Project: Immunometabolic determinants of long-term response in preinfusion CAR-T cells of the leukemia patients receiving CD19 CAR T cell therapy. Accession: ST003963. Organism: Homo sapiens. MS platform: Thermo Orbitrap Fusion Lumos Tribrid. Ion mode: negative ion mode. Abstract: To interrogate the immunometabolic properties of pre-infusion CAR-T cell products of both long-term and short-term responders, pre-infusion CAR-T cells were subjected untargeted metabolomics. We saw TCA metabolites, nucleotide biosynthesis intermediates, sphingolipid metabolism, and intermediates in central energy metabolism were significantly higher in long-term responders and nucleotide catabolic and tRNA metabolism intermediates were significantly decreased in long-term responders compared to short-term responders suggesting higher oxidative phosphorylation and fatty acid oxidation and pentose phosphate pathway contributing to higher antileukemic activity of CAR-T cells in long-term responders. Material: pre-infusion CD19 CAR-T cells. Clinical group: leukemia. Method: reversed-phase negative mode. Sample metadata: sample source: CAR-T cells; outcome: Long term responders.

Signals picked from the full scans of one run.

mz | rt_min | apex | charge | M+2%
123.947 | 14.10 | 9.4e4 | - | -
202.058 | 14.10 | 9.3e4 | - | -
127.015 | 14.12 | 9.9e4 | - | -
102.949 | 14.12 | 7.7e4 | - | -
202.090 | 14.13 | 1.3e5 | - | -
117.019 | 14.17 | 9.5e4 | - | -
128.035 | 14.21 | 9.8e4 | - | -
123.947 | 14.23 | 9.0e4 | - | -
126.905 | 14.24 | 1.2e5 | - | -
128.035 | 14.24 | 1.0e5 | - | -
202.090 | 14.26 | 1.3e5 | - | -
112.999 | 14.28 | 2.2e5 | - | -
117.019 | 14.28 | 9.4e4 | - | -
131.035 | 14.28 | 8.8e4 | - | -
122.025 | 14.30 | 1.0e5 | - | -
126.905 | 14.32 | 1.2e5 | - | -
202.055 | 14.34 | 5.8e4 | - | -
127.015 | 14.38 | 9.9e4 | - | -
121.045 | 14.40 | 9.8e4 | - | -
202.061 | 14.42 | 1.0e5 | - | -
117.019 | 14.42 | 9.1e4 | - | -
131.035 | 14.43 | 8.7e4 | - | -
126.905 | 14.44 | 1.1e5 | - | -
122.025 | 14.44 | 1.0e5 | - | -
123.947 | 14.44 | 9.4e4 | - | -
135.051 | 14.45 | 8.3e4 | - | -
164.836 | 14.47 | 7.0e4 | - | -
122.025 | 14.50 | 1.0e5 | 1 | -
128.035 | 14.50 | 1.0e5 | - | -
102.949 | 14.50 | 8.1e4 | - | -
145.051 | 14.50 | 7.3e4 | - | -
117.019 | 14.51 | 9.4e4 | - | -
159.067 | 14.51 | 5.0e4 | - | -
202.058 | 14.52 | 1.0e5 | - | -
375.844 | 14.58 | 4.9e4 | - | -
112.999 | 14.61 | 2.1e5 | - | -
202.090 | 14.62 | 1.2e5 | - | -
126.905 | 14.63 | 1.0e5 | - | -
117.019 | 14.63 | 9.8e4 | - | -
123.947 | 14.63 | 9.7e4 | - | -
132.868 | 14.71 | 5.5e4 | - | -
307.856 | 14.72 | 1.2e5 | - | -
180.900 | 14.73 | 8.7e4 | - | -
126.881 | 14.74 | 5.5e4 | - | -
136.910 | 14.74 | 4.8e4 | - | -
189.858 | 14.75 | 8.0e4 | - | -
122.025 | 14.76 | 1.0e5 | - | -
117.019 | 14.76 | 9.6e4 | - | -
202.055 | 14.76 | 6.3e4 | - | -
122.025 | 14.81 | 1.0e5 | - | -
326.903 | 14.81 | 5.5e4 | - | -
160.842 | 14.82 | 2.4e5 | 1 | -
170.871 | 14.82 | 6.8e4 | - | -
102.949 | 14.83 | 8.4e4 | - | -
162.839 | 14.85 | 2.2e5 | - | -
187.861 | 14.85 | 1.2e5 | - | -
258.916 | 14.86 | 7.1e4 | - | -
117.019 | 14.87 | 9.7e4 | - | -
394.891 | 14.88 | 5.7e4 | - | -
202.089 | 14.90 | 3.0e5 | - | -
201.685 | 14.95 | 6.3e4 | - | -
